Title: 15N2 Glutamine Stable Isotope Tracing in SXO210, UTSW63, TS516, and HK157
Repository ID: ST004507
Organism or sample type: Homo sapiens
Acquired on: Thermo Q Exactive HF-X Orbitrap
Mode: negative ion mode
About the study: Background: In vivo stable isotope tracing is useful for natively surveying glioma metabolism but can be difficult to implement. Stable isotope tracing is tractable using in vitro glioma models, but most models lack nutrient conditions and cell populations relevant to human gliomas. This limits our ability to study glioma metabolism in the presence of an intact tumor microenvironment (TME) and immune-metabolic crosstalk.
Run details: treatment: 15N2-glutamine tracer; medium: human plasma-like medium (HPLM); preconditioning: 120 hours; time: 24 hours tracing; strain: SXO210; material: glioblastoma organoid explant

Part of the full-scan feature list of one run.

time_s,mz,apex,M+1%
324,94.964,5.3e4,-
325,172.098,5.0e5,8
325,139.007,4.0e5,-
325,167.997,9.1e4,-
325,280.957,4.9e4,-
325,93.009,4.9e4,-
325,389.182,4.8e4,-
327,170.833,4.3e5,5
327,165.022,1.2e5,-
327,340.924,8.2e4,-
328,101.080,5.3e4,-
329,168.836,3.6e5,-
329,174.829,1.3e5,-
329,168.033,6.8e4,-
329,165.015,6.7e4,-
330,172.832,7.8e4,-
330,166.014,4.7e4,-
331,479.301,5.2e4,-
331,110.036,5.0e4,-
332,232.924,1.4e5,-
332,287.150,7.2e4,-
332,272.097,7.0e4,-
332,174.827,5.9e4,-
332,223.093,5.8e4,-
334,187.061,1.6e5,-
334,248.057,1.6e5,-
334,158.970,1.4e5,-
334,163.072,7.2e4,-
334,179.014,6.0e4,-
335,220.887,1.7e5,-
335,119.059,1.3e5,-
336,196.065,1.5e5,-
336,116.972,1.5e5,-
337,71.014,6.8e4,-
337,164.981,6.5e4,-
337,326.909,5.4e4,-
337,357.061,5.4e4,-
338,178.051,2.6e5,-
338,246.074,2.0e5,-
338,204.913,1.8e5,-
338,79.957,1.0e5,-
338,196.983,7.9e4,-
338,236.918,7.6e4,-
338,368.919,6.2e4,-
338,222.030,5.8e4,-
338,260.879,5.8e4,-
338,151.007,5.4e4,-
339,220.944,2.2e5,-
339,286.916,1.3e5,-
339,302.890,1.1e5,-
339,147.045,9.0e4,-
339,132.012,7.1e4,-
339,114.980,7.0e4,-
339,204.064,5.3e4,-
339,297.938,5.1e4,-
339,299.935,5.1e4,-
339,249.049,5.0e4,-
341,147.946,2.1e5,-
341,204.970,1.7e5,-
341,173.045,1.3e5,-
341,174.829,9.6e4,-
341,145.052,5.2e4,-
342,270.942,6.1e4,-
342,256.155,5.6e4,-
343,384.893,6.4e4,-
343,105.019,4.9e4,-
343,148.051,4.7e4,-
344,124.004,7.3e4,-
344,286.973,7.0e4,-
344,156.912,6.5e4,-
344,165.060,4.6e4,-
345,121.031,4.1e5,-
345,129.019,1.8e5,-
345,262.955,1.5e5,-
345,225.218,9.7e4,-
345,302.947,9.2e4,-
345,176.056,6.5e4,-
345,318.921,5.6e4,-
345,101.080,5.3e4,-
345,269.075,5.2e4,-
345,559.276,4.7e4,-
346,126.905,1.7e5,-
346,176.093,1.6e5,-
346,212.090,1.2e5,-
346,454.111,1.2e5,-
346,202.108,5.3e4,-
346,134.866,4.8e4,-
347,146.966,5.4e5,-
347,289.055,2.4e5,-
347,246.981,1.3e5,-
347,387.032,1.2e5,-
347,371.058,1.1e5,-
347,157.013,7.5e4,-
347,305.029,7.3e4,-
347,325.032,6.9e4,-
347,165.015,5.1e4,-
349,349.076,4.1e5,13
349,135.031,3.1e5,-
349,365.050,1.5e5,-
349,268.071,1.4e5,-
349,149.944,1.2e5,-
349,196.065,1.2e5,-
349,140.985,1.1e5,-
349,303.050,6.1e4,-
349,103.957,5.5e4,-
349,188.056,5.0e4,-
350,219.087,9.4e4,-
350,215.065,8.0e4,-
350,447.053,6.6e4,-
350,557.136,5.0e4,-
350,113.036,4.6e4,-
351,330.069,1.3e5,-
351,137.996,1.1e5,-
351,267.155,9.0e4,-
351,431.079,8.5e4,-
351,328.984,5.7e4,-
352,218.103,8.0e5,14
352,352.051,2.9e5,-
352,368.025,8.3e4,-
352,375.166,4.9e4,-
352,150.002,4.8e4,-
352,281.099,4.7e4,-
353,344.958,5.1e4,-
353,209.067,4.6e4,-
354,87.047,5.9e4,-
356,112.004,9.4e4,-
356,251.032,7.0e4,-
357,273.076,1.7e5,-
357,268.904,8.2e4,-
357,284.878,8.0e4,-
357,183.984,7.7e4,-
357,186.958,7.2e4,-
357,249.956,6.8e4,-
357,350.907,6.3e4,-
357,305.922,6.2e4,-
358,123.989,9.8e4,-
358,229.144,8.0e4,-
358,287.791,7.7e4,-
358,369.913,4.6e4,-
359,228.867,2.6e5,-
359,141.013,9.0e4,-
359,316.921,7.0e4,-
359,401.898,5.8e4,-
359,249.997,5.7e4,-
359,146.956,5.5e4,-
359,180.941,5.3e4,-
360,249.893,4.4e5,-
360,201.848,4.3e5,-
360,245.895,4.2e5,-
360,225.926,3.1e5,-
360,251.890,2.3e5,20
360,240.902,1.7e5,-
360,130.992,1.5e5,-
360,417.872,1.1e5,-
360,244.897,1.0e5,-
360,227.869,9.2e4,-
360,433.846,9.1e4,-
360,177.967,7.3e4,-
360,332.895,7.3e4,-
360,247.892,6.2e4,-
360,286.953,5.6e4,-
360,289.788,4.6e4,-
361,231.943,1.8e5,-
361,141.048,1.5e5,-
361,124.004,7.7e4,-
361,203.845,6.7e4,-
361,141.030,5.5e4,-
362,241.899,4.5e5,-
362,232.975,1.8e5,-
362,147.963,1.6e5,-
362,200.850,9.3e4,-
362,366.881,5.0e4,-
364,162.940,7.0e5,-
364,123.902,6.7e5,-
364,116.934,1.6e5,-
364,219.977,1.3e5,-
364,225.219,1.2e5,-
364,301.980,5.8e4,-
364,151.040,5.5e4,-
365,213.012,2.2e5,24
365,147.000,1.9e5,-
365,265.929,1.1e5,-
365,159.965,8.8e4,-
366,156.993,1.4e5,-
366,321.896,5.6e4,-
366,164.938,4.9e4,-
367,347.932,7.7e4,-
367,116.072,5.2e4,-
367,158.082,5.2e4,-
367,363.906,5.1e4,-
368,103.040,2.7e5,-
369,143.991,5.4e5,-
369,101.981,1.3e5,-
371,242.078,3.5e5,13
371,121.032,3.3e5,-
371,283.078,5.7e4,-
372,174.829,6.5e4,-
372,121.944,4.8e4,-
373,158.989,2.8e5,-
373,94.972,4.9e4,-
